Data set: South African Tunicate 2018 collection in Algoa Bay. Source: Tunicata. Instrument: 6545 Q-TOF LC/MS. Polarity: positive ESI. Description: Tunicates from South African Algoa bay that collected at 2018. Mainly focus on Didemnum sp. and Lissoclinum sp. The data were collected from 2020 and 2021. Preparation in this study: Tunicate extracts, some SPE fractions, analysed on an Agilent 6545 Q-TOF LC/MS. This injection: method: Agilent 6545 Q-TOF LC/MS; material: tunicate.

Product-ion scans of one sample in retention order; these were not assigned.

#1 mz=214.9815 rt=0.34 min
M/Z = 101.0032,137.0457,139.9543,141.0479,142.0518,154.9778,172.9884,214.9813
int = 36,41,4,6,11,92,100,18

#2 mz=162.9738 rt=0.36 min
M/Z = 79.0214,84.9598,85.0590,102.9703,120.9808
int = 12,100,13,21,8

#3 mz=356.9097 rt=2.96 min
M/Z = 90.9766,220.9345,288.9219
int = 100,74,31

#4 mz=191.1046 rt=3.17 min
M/Z = 94.8988,105.9632,140.0297,163.7936,167.9287,168.0250,191.1042
int = 3,11,14,4,4,13,100

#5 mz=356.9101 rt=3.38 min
M/Z = 90.9767,158.9647,220.9345,288.9221
int = 100,5,70,33

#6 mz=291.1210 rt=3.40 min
M/Z = 87.0432,90.9765,92.9811,121.0645,226.8620,291.1202
int = 2,4,2,12,2,100

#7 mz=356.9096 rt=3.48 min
M/Z = 90.9767,158.9641,220.9346,288.9218
int = 100,6,83,36

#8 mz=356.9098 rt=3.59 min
M/Z = 90.9767,220.9346,288.9216
int = 100,71,38

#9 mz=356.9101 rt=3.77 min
M/Z = 90.9766,220.9345,288.9214
int = 100,81,33

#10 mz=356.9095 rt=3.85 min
M/Z = 90.9766,158.9636,220.9345,288.9216
int = 100,4,71,32

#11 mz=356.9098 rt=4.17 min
M/Z = 90.9767,220.9347,240.2326,288.9219
int = 100,77,5,35

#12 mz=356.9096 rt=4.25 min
M/Z = 90.9766,158.9639,220.9346,288.9221
int = 100,5,80,30
